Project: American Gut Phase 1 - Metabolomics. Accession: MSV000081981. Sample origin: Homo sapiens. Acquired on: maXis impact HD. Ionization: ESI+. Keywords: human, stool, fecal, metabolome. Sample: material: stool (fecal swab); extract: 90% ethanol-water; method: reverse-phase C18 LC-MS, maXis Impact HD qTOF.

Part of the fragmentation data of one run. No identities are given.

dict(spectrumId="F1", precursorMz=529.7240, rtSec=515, peakList={87.043: 79, 99.078: 76, 108.085: 70, 117.090: 999, 118.093: 105, 137.106: 101, 146.116: 221, 175.133: 505, 204.153: 97, 233.173: 244})

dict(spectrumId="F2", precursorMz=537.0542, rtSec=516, peakList={81.030: 242, 87.043: 227, 117.090: 999, 175.133: 497, 186.122: 240, 215.147: 410, 233.173: 467, 273.188: 230, 282.280: 417, 284.288: 227})

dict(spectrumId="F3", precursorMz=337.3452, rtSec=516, peakList={81.067: 144, 83.085: 300, 97.100: 178, 153.131: 189, 195.115: 155, 226.216: 372, 267.255: 139, 283.284: 128, 321.317: 377, 337.342: 999})

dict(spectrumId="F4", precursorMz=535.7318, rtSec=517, peakList={81.029: 188, 117.091: 999, 175.130: 556, 186.117: 237, 198.912: 237, 215.147: 151, 233.177: 614, 282.282: 391, 299.308: 191, 339.328: 342})

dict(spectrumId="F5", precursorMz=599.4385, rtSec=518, peakList={81.028: 225, 87.043: 337, 115.112: 654, 117.092: 222, 173.152: 999, 214.156: 360, 231.195: 236, 597.408: 227, 597.443: 265, 599.446: 815})

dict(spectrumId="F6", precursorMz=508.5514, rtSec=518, peakList={121.099: 10, 147.172: 16, 256.265: 30, 257.266: 18, 284.295: 42, 341.364: 11, 371.673: 11, 465.393: 11, 506.526: 13, 508.546: 999})

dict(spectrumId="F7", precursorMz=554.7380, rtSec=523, peakList={81.029: 167, 117.091: 999, 157.099: 107, 175.135: 565, 186.125: 380, 233.170: 235, 254.192: 102, 273.180: 225, 282.278: 100, 291.218: 88})

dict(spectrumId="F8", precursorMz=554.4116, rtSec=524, peakList={81.028: 192, 99.079: 200, 117.090: 999, 146.113: 154, 175.132: 734, 186.121: 525, 215.147: 217, 233.176: 374, 349.256: 168, 554.418: 184})

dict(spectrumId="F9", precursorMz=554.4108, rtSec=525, peakList={81.028: 230, 99.081: 131, 117.090: 999, 175.132: 695, 186.125: 338, 215.143: 116, 233.173: 373, 244.162: 175, 273.183: 125, 554.413: 166})

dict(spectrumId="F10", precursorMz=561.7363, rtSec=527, peakList={81.029: 165, 99.083: 165, 117.089: 289, 175.130: 282, 186.126: 370, 233.176: 240, 282.282: 444, 302.205: 162, 310.308: 208, 559.377: 999})

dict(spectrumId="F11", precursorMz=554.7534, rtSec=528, peakList={81.030: 357, 108.085: 139, 117.090: 999, 137.106: 191, 175.133: 538, 186.123: 275, 215.145: 317, 233.174: 503, 291.213: 164, 389.257: 158})

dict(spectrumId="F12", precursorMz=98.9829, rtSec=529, peakList={98.058: 78, 98.983: 999, 99.056: 124, 99.071: 51})

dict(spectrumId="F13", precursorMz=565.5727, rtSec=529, peakList={87.043: 124, 117.088: 182, 157.106: 140, 186.126: 120, 281.293: 130, 282.278: 999, 310.311: 582, 311.312: 200, 400.266: 128, 565.565: 537})

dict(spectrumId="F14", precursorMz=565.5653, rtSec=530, peakList={117.090: 245, 146.113: 117, 233.178: 321, 282.277: 685, 299.311: 275, 310.310: 999, 311.308: 273, 327.344: 110, 438.288: 131, 445.277: 128})

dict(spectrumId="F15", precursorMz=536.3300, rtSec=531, peakList={180.897: 208, 198.910: 282, 282.279: 999, 283.282: 288, 284.297: 148, 309.110: 178, 477.293: 325, 478.288: 161, 533.376: 137, 534.420: 131})

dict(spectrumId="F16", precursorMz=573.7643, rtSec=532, peakList={81.031: 271, 117.089: 999, 175.132: 481, 186.122: 127, 204.157: 244, 215.143: 297, 233.174: 137, 273.186: 184, 291.218: 190, 571.417: 210})

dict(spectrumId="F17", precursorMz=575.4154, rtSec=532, peakList={87.043: 218, 117.089: 999, 175.135: 515, 186.126: 231, 204.156: 220, 215.148: 262, 233.169: 425, 244.168: 321, 273.190: 155, 575.409: 159})

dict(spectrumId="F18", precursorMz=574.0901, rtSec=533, peakList={99.080: 245, 117.090: 999, 175.131: 387, 186.135: 255, 215.141: 248, 231.163: 190, 233.176: 289, 244.165: 455, 302.712: 163, 545.353: 139})

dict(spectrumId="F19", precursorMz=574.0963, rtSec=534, peakList={81.029: 109, 115.072: 107, 117.090: 999, 157.124: 120, 175.132: 442, 186.124: 273, 204.151: 107, 215.146: 335, 233.177: 335, 302.207: 113})

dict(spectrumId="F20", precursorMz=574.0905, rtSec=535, peakList={81.030: 262, 115.074: 218, 117.090: 999, 175.131: 444, 186.123: 332, 215.146: 278, 233.174: 240, 291.216: 232, 331.227: 148, 372.238: 124})

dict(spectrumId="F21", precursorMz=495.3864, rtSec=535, peakList={87.046: 86, 98.958: 91, 98.982: 999, 119.088: 88, 234.167: 103, 267.168: 108, 435.353: 103, 450.432: 96, 457.348: 220, 493.554: 251})

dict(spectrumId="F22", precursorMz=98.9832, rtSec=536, peakList={80.971: 86, 96.008: 49, 98.983: 999})

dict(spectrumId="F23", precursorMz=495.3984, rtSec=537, peakList={81.030: 80, 98.983: 999, 99.111: 80, 267.171: 536, 297.797: 80, 359.347: 74, 426.805: 86, 435.355: 274, 493.221: 126, 493.551: 137})

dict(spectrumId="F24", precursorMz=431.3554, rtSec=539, peakList={81.071: 31, 98.983: 999, 113.134: 27, 119.089: 29, 190.903: 27, 372.728: 27, 429.238: 44, 429.283: 107, 429.366: 45, 431.354: 144})

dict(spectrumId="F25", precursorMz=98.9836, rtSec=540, peakList={80.971: 103, 98.983: 999})

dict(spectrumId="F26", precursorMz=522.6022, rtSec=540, peakList={90.056: 65, 190.907: 96, 252.925: 73, 270.991: 58, 301.026: 63, 301.061: 85, 349.250: 67, 385.805: 60, 520.591: 96, 522.598: 999})

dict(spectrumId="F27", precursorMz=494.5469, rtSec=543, peakList={98.983: 999, 119.084: 59, 133.089: 72, 159.122: 72, 267.176: 246, 268.191: 80, 368.792: 63, 435.361: 320, 438.840: 67, 489.802: 59})

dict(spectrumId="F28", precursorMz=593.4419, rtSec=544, peakList={117.089: 999, 175.132: 489, 186.123: 198, 233.175: 510, 244.168: 212, 310.313: 239, 311.292: 420, 327.333: 205, 389.257: 208, 429.284: 225})

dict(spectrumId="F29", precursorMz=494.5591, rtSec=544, peakList={98.982: 999, 100.992: 144, 157.121: 141, 250.885: 167, 267.168: 338, 287.970: 137, 290.197: 156, 435.357: 406, 436.368: 137, 470.799: 114})

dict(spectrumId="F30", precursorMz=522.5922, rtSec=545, peakList={98.985: 68, 103.038: 45, 190.903: 76, 199.118: 52, 270.323: 69, 296.208: 48, 411.739: 66, 520.542: 61, 520.584: 170, 522.598: 999})

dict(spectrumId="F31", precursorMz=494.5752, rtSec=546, peakList={85.102: 193, 98.981: 999, 117.088: 177, 159.070: 138, 184.118: 193, 242.285: 149, 247.146: 177, 267.172: 309, 435.353: 641, 492.543: 248})

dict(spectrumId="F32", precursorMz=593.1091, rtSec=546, peakList={81.030: 270, 108.083: 233, 117.091: 999, 175.132: 776, 186.125: 737, 233.174: 551, 244.168: 185, 331.227: 158, 349.257: 198, 589.560: 173})

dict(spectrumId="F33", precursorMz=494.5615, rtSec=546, peakList={98.983: 999, 261.847: 75, 267.169: 98, 283.186: 75, 304.082: 86, 435.355: 238, 453.343: 100, 457.413: 75, 492.554: 82, 492.779: 75})

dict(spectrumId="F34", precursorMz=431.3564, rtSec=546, peakList={80.972: 41, 98.983: 999, 116.997: 48, 152.084: 34, 165.090: 40, 167.070: 175, 168.071: 33, 179.067: 34, 429.284: 138, 431.350: 263})

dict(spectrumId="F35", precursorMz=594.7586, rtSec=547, peakList={87.042: 160, 117.090: 999, 146.113: 136, 175.133: 613, 186.124: 394, 215.146: 374, 233.175: 432, 273.188: 189, 291.216: 225, 310.310: 135})

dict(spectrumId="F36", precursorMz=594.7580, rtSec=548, peakList={81.030: 119, 115.074: 112, 117.090: 999, 175.133: 636, 186.125: 362, 215.144: 302, 233.176: 351, 244.169: 127, 273.190: 208, 310.308: 148})

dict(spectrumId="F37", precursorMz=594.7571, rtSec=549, peakList={81.031: 195, 87.043: 237, 117.090: 999, 175.132: 692, 186.125: 436, 204.158: 168, 215.147: 308, 233.175: 408, 244.167: 264, 291.218: 147})

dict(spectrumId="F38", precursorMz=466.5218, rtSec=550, peakList={121.103: 469, 124.117: 375, 214.251: 999, 226.044: 375, 239.149: 437, 242.282: 453, 329.165: 453, 385.315: 390, 408.245: 515, 449.358: 515})

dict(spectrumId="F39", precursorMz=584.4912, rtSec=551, peakList={79.063: 175, 99.078: 180, 108.084: 215, 115.076: 267, 117.090: 999, 175.132: 404, 233.174: 353, 326.272: 358, 581.432: 250, 582.436: 194})

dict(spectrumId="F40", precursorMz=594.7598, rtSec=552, peakList={81.029: 167, 87.041: 137, 115.073: 200, 117.089: 999, 175.131: 591, 186.125: 259, 215.149: 133, 233.174: 249, 310.314: 206, 311.318: 140})

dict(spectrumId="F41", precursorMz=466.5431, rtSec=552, peakList={97.058: 999, 123.113: 439, 180.865: 579, 212.205: 559, 229.127: 500, 238.063: 419, 321.802: 419, 351.273: 659, 385.295: 479, 451.331: 439})

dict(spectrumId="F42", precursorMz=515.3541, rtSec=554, peakList={84.041: 142, 98.983: 365, 133.082: 85, 267.173: 164, 283.273: 81, 435.362: 103, 497.371: 77, 513.427: 81, 513.507: 81, 515.354: 999})

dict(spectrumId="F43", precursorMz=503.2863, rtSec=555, peakList={135.120: 75, 189.169: 63, 263.161: 75, 378.210: 80, 424.142: 72, 457.280: 68, 466.401: 68, 501.340: 152, 501.469: 99, 503.281: 999})

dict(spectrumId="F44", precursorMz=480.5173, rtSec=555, peakList={98.981: 261, 126.069: 91, 159.120: 85, 175.060: 88, 203.122: 91, 227.129: 109, 228.233: 135, 235.167: 91, 256.261: 88, 480.518: 999})

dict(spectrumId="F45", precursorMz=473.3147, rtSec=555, peakList={98.984: 690, 157.123: 74, 162.907: 47, 165.097: 65, 175.141: 47, 267.160: 47, 414.104: 51, 435.359: 221, 471.329: 999, 473.309: 248})

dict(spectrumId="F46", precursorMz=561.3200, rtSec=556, peakList={117.089: 127, 124.087: 293, 282.280: 716, 299.306: 106, 309.332: 198, 310.309: 653, 311.310: 111, 457.301: 108, 559.377: 999, 561.325: 790})

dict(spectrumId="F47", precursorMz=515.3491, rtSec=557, peakList={84.043: 773, 99.117: 999, 132.073: 773, 254.278: 902, 256.270: 935, 283.263: 806, 385.224: 935, 435.360: 838, 436.378: 806, 512.367: 838})

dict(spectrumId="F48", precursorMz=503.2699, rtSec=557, peakList={98.981: 227, 108.087: 276, 203.179: 260, 267.101: 260, 282.101: 406, 457.279: 999, 461.049: 325, 500.463: 341, 501.339: 447, 501.375: 447})

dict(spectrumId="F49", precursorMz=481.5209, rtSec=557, peakList={87.043: 999, 88.046: 383, 98.984: 876, 190.124: 424, 198.190: 356, 200.196: 492, 227.198: 383, 229.217: 492, 479.286: 438, 479.320: 465})

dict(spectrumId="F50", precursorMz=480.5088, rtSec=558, peakList={87.043: 140, 98.985: 212, 228.223: 71, 256.266: 83, 267.173: 87, 269.171: 67, 282.277: 58, 436.364: 104, 466.374: 69, 480.514: 999})

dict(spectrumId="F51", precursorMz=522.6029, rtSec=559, peakList={190.858: 45, 190.903: 75, 244.217: 52, 247.005: 45, 248.081: 46, 352.916: 45, 396.117: 72, 481.359: 45, 520.576: 121, 522.600: 999})

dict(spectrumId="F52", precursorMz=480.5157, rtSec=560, peakList={87.042: 33, 98.985: 285, 116.990: 56, 197.127: 26, 251.188: 34, 344.134: 29, 420.351: 27, 445.832: 26, 465.053: 34, 480.513: 999})

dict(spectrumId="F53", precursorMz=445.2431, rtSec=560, peakList={107.081: 65, 121.051: 77, 191.072: 103, 219.098: 54, 227.125: 65, 286.168: 54, 351.306: 52, 420.003: 52, 443.332: 390, 445.244: 999})

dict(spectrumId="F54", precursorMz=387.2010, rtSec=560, peakList={98.068: 66, 117.088: 68, 124.118: 54, 207.095: 68, 214.969: 62, 283.265: 43, 341.194: 139, 385.178: 43, 385.255: 122, 387.197: 999})

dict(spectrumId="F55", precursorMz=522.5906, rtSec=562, peakList={84.044: 76, 183.163: 45, 185.119: 54, 190.905: 139, 205.195: 48, 239.182: 43, 295.175: 52, 480.506: 44, 481.511: 61, 522.598: 999})

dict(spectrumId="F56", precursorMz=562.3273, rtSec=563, peakList={282.276: 780, 299.304: 112, 309.324: 230, 310.312: 999, 311.312: 179, 457.273: 109, 515.318: 217, 559.383: 682, 560.378: 333, 562.319: 170})

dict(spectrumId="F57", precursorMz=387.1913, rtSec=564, peakList={121.104: 273, 164.111: 186, 168.144: 227, 204.239: 206, 329.218: 173, 329.986: 160, 341.190: 633, 359.202: 186, 385.255: 999, 385.357: 260})

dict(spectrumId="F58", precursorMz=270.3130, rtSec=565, peakList={95.087: 65, 97.098: 70, 125.096: 65, 171.046: 67, 175.116: 54, 184.895: 65, 199.175: 75, 252.228: 83, 253.210: 60, 270.313: 999})

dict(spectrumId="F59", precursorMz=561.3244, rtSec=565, peakList={88.049: 100, 125.086: 86, 137.131: 77, 282.277: 307, 309.329: 77, 310.310: 274, 515.322: 159, 559.378: 779, 559.515: 81, 561.323: 999})

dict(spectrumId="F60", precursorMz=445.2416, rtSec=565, peakList={118.083: 84, 151.075: 71, 205.197: 71, 205.930: 105, 220.121: 78, 277.216: 121, 333.244: 56, 399.236: 230, 443.327: 552, 445.239: 999})

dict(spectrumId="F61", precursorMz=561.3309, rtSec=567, peakList={124.084: 196, 282.281: 163, 299.309: 117, 309.324: 80, 310.311: 384, 515.319: 163, 559.309: 83, 559.380: 950, 559.512: 152, 561.326: 999})

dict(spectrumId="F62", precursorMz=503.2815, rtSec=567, peakList={125.132: 53, 133.103: 58, 142.066: 65, 287.259: 53, 334.155: 72, 344.152: 74, 457.270: 181, 478.396: 56, 501.372: 128, 503.280: 999})

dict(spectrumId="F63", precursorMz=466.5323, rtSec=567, peakList={107.967: 37, 188.107: 29, 199.042: 48, 210.015: 43, 254.190: 29, 271.104: 32, 316.791: 34, 387.159: 30, 406.144: 35, 466.534: 999})

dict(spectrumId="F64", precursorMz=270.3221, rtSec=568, peakList={108.044: 999, 123.116: 962, 225.207: 925})

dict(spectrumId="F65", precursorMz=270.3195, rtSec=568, peakList={85.101: 999, 96.083: 428, 165.164: 500, 175.104: 339, 189.989: 517, 245.142: 410})

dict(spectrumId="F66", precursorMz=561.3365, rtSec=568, peakList={124.086: 205, 165.093: 68, 210.043: 79, 282.283: 325, 282.701: 86, 310.313: 329, 327.340: 106, 369.221: 74, 559.380: 999, 559.520: 241})

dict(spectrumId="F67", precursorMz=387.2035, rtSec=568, peakList={157.027: 93, 168.955: 90, 225.043: 110, 339.364: 75, 341.195: 185, 342.207: 72, 381.141: 145, 385.185: 81, 385.251: 177, 387.200: 999})

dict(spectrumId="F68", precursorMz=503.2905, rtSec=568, peakList={118.072: 525, 128.070: 593, 168.073: 779, 335.322: 542, 399.241: 863, 449.215: 609, 457.276: 999, 458.275: 897, 501.348: 965, 501.398: 593})

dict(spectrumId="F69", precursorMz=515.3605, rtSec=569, peakList={84.042: 92, 98.982: 185, 143.109: 66, 255.178: 66, 405.173: 66, 435.363: 71, 512.527: 76, 513.434: 90, 513.513: 83, 515.356: 999})

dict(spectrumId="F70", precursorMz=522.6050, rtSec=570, peakList={165.933: 58, 190.902: 72, 270.320: 69, 436.377: 54, 479.320: 49, 480.515: 222, 519.341: 52, 519.385: 81, 520.585: 51, 522.598: 999})

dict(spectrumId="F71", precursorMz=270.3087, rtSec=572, peakList={82.988: 516, 110.104: 709, 224.097: 644, 228.233: 999, 268.259: 677})

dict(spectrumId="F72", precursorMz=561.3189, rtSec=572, peakList={233.127: 91, 282.277: 396, 299.308: 119, 307.229: 104, 310.306: 287, 327.340: 89, 458.276: 114, 559.278: 84, 559.383: 999, 559.511: 200})

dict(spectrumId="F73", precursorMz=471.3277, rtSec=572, peakList={155.008: 69, 157.103: 81, 204.065: 69, 228.109: 84, 361.045: 75, 371.233: 75, 442.874: 75, 468.544: 127, 469.559: 90, 471.328: 999})

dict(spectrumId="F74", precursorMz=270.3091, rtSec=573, peakList={141.156: 620, 193.160: 999, 227.255: 999})

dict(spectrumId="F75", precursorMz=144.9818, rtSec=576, peakList={121.966: 999, 122.970: 47, 131.960: 125, 144.984: 309})

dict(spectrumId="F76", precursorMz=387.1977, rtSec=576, peakList={145.080: 50, 174.062: 52, 191.187: 64, 276.239: 42, 305.291: 40, 341.191: 113, 342.199: 38, 385.266: 97, 385.301: 103, 387.197: 999})

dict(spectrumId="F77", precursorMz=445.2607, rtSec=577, peakList={82.073: 163, 123.079: 168, 127.056: 147, 208.178: 141, 281.113: 147, 399.233: 310, 402.303: 163, 442.365: 163, 443.222: 244, 443.332: 999})

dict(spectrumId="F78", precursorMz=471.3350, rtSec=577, peakList={76.975: 71, 133.981: 92, 152.999: 76, 424.037: 97, 435.369: 79, 451.324: 79, 468.313: 81, 469.322: 71, 469.399: 79, 471.328: 999})

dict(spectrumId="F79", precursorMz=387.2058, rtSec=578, peakList={159.066: 529, 191.173: 455, 283.150: 940, 337.133: 544, 341.184: 632, 344.806: 588, 363.840: 529, 384.144: 382, 385.256: 999, 385.292: 837})

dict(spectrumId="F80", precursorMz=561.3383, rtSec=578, peakList={155.105: 50, 281.300: 82, 282.271: 87, 310.319: 155, 325.290: 76, 457.288: 76, 515.324: 100, 553.784: 55, 559.380: 999, 559.514: 129})

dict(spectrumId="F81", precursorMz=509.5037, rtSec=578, peakList={253.267: 169, 254.251: 620, 255.247: 274, 271.276: 224, 281.294: 221, 282.277: 999, 283.279: 208, 299.307: 144, 312.315: 144, 509.507: 681})

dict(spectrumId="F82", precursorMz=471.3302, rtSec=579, peakList={98.983: 48, 169.082: 50, 175.194: 57, 214.157: 43, 304.974: 38, 349.184: 40, 468.443: 100, 468.532: 81, 469.288: 107, 471.330: 999})

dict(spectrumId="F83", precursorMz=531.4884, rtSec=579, peakList={192.894: 80, 274.800: 122, 335.338: 106, 363.158: 90, 386.013: 74, 445.466: 71, 529.292: 87, 529.335: 74, 529.377: 180, 531.489: 999})

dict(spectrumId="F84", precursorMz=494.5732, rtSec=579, peakList={95.082: 34, 98.982: 112, 121.014: 41, 264.320: 35, 268.168: 56, 299.897: 49, 435.373: 102, 437.246: 36, 457.357: 52, 494.566: 999})

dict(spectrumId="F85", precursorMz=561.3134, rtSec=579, peakList={118.094: 69, 124.086: 77, 139.115: 65, 282.280: 229, 310.312: 246, 355.212: 59, 365.192: 75, 515.325: 116, 559.381: 999, 559.527: 100})

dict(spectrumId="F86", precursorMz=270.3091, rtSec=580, peakList={83.085: 575, 85.101: 787, 93.065: 787, 99.111: 666, 151.148: 908, 152.137: 787, 156.009: 999, 227.019: 515, 254.248: 696})

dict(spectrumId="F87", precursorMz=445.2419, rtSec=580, peakList={139.888: 45, 207.103: 56, 261.083: 48, 387.187: 48, 399.231: 138, 400.245: 100, 443.258: 65, 443.302: 221, 443.336: 249, 445.240: 999})

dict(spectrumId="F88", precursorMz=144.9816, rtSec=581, peakList={115.963: 43, 121.966: 999, 131.960: 283, 133.961: 50, 144.985: 180})

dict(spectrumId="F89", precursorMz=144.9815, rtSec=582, peakList={104.048: 51, 121.966: 999, 131.961: 269, 132.964: 33, 144.982: 340})

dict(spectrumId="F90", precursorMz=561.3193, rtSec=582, peakList={117.090: 60, 126.065: 55, 156.104: 62, 185.114: 52, 282.288: 60, 310.315: 262, 411.279: 74, 559.380: 657, 559.510: 254, 561.326: 999})

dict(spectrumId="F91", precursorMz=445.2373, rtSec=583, peakList={111.115: 47, 170.025: 51, 181.123: 34, 201.107: 47, 220.175: 44, 399.234: 170, 430.067: 38, 443.297: 196, 443.341: 380, 445.242: 999})

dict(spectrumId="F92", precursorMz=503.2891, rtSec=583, peakList={160.990: 60, 164.987: 56, 205.161: 56, 339.080: 66, 457.280: 322, 483.713: 62, 501.360: 72, 501.385: 88, 501.536: 80, 503.286: 999})

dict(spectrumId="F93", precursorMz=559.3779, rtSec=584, peakList={87.041: 69, 124.087: 116, 203.131: 65, 369.242: 69, 457.278: 67, 469.317: 69, 515.314: 82, 556.371: 69, 557.402: 73, 559.383: 999})

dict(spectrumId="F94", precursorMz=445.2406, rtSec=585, peakList={167.055: 63, 205.199: 133, 353.230: 79, 371.718: 68, 377.165: 87, 399.241: 196, 443.264: 112, 443.298: 343, 443.338: 387, 445.239: 999})

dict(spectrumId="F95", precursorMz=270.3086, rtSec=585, peakList={108.042: 999, 156.010: 605, 225.218: 575, 227.249: 787, 252.228: 666})

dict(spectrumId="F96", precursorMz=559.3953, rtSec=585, peakList={89.042: 506, 124.085: 657, 175.138: 411, 183.115: 411, 515.325: 835, 516.321: 643, 516.957: 465, 556.366: 465, 557.363: 999, 557.538: 547})

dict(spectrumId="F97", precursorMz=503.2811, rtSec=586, peakList={80.947: 43, 184.891: 66, 249.035: 45, 253.108: 48, 336.991: 43, 383.170: 50, 446.709: 40, 457.279: 123, 501.346: 106, 503.281: 999})

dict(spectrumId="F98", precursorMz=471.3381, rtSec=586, peakList={127.149: 681, 163.144: 568, 339.188: 477, 410.296: 568, 426.316: 636, 468.366: 840, 468.539: 817, 469.220: 658, 469.341: 999})

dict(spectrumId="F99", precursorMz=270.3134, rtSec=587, peakList={227.263: 42, 270.316: 999})

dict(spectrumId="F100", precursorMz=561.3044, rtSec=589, peakList={233.175: 44, 282.275: 74, 309.331: 71, 310.313: 71, 457.281: 83, 495.002: 54, 515.324: 61, 559.159: 47, 559.380: 999, 559.517: 191})

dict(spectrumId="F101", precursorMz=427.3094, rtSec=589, peakList={172.116: 51, 184.892: 49, 190.051: 93, 208.909: 57, 210.946: 76, 240.168: 57, 357.144: 53, 377.218: 57, 425.206: 49, 427.304: 999})

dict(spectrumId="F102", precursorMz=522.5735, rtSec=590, peakList={84.043: 252, 190.905: 458, 192.966: 327, 264.229: 271, 270.320: 317, 284.300: 420, 479.327: 999, 480.318: 598, 519.292: 420, 520.587: 355})

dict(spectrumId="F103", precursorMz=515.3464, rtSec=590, peakList={88.040: 41, 180.110: 35, 190.902: 50, 253.042: 50, 448.320: 48, 470.327: 44, 471.838: 82, 512.502: 60, 513.464: 92, 515.351: 999})

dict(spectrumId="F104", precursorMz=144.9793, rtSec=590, peakList={121.965: 999, 129.048: 31, 131.960: 203, 144.980: 194})

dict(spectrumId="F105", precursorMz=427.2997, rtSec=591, peakList={101.022: 399, 101.057: 488, 109.099: 577, 155.143: 444, 163.072: 422, 271.125: 422, 281.136: 422, 387.004: 999, 416.874: 444, 424.472: 511})

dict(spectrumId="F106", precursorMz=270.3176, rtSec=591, peakList={85.102: 123, 212.161: 63, 230.140: 57, 268.253: 49, 270.317: 999})

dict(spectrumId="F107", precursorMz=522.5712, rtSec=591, peakList={175.106: 407, 190.903: 974, 194.115: 370, 199.179: 419, 270.281: 999, 271.968: 358, 479.324: 937, 480.345: 456, 519.267: 394, 520.592: 444})

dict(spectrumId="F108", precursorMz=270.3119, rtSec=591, peakList={242.078: 101, 270.315: 999})

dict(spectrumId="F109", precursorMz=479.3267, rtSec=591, peakList={98.984: 564, 177.091: 79, 226.203: 65, 232.968: 73, 255.290: 68, 311.142: 116, 345.815: 68, 349.210: 82, 435.364: 82, 479.323: 999})

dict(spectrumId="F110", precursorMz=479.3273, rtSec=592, peakList={98.984: 404, 268.168: 65, 311.141: 115, 419.244: 118, 421.183: 76, 436.332: 65, 436.366: 70, 459.441: 67, 476.020: 90, 479.322: 999})

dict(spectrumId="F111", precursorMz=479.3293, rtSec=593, peakList={85.100: 302, 87.046: 255, 90.975: 245, 98.982: 999, 311.140: 679, 311.290: 245, 350.389: 311, 436.358: 236, 463.362: 415, 476.175: 302})

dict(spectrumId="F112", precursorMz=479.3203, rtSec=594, peakList={89.056: 78, 98.983: 602, 99.981: 120, 267.182: 93, 279.237: 81, 311.120: 96, 435.336: 90, 436.373: 105, 463.270: 87, 479.322: 999})

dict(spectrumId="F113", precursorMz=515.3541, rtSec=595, peakList={261.254: 45, 275.197: 80, 345.088: 45, 346.966: 47, 359.310: 63, 389.257: 42, 469.325: 143, 512.883: 96, 513.353: 68, 515.356: 999})

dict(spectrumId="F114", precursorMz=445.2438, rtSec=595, peakList={107.964: 49, 179.100: 43, 341.195: 101, 344.311: 56, 399.243: 130, 442.835: 65, 443.190: 52, 443.286: 122, 443.322: 205, 445.242: 999})

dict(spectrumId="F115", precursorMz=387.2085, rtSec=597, peakList={97.067: 239, 174.050: 206, 262.164: 206, 283.152: 198, 304.938: 248, 314.100: 215, 341.195: 999, 385.214: 355, 385.255: 784, 385.297: 619})

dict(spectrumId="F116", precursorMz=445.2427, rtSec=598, peakList={218.994: 53, 236.064: 46, 309.132: 53, 341.155: 53, 341.201: 61, 357.197: 57, 431.257: 42, 443.291: 76, 443.334: 228, 445.240: 999})

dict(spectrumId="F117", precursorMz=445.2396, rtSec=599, peakList={182.953: 67, 197.950: 46, 208.895: 44, 341.209: 60, 342.201: 52, 399.239: 139, 400.246: 77, 443.303: 168, 443.336: 314, 445.240: 999})

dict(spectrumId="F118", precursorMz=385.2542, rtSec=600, peakList={93.068: 112, 97.100: 142, 126.034: 150, 177.114: 104, 216.919: 104, 338.343: 191, 383.009: 129, 383.245: 117, 383.276: 545, 385.255: 999})
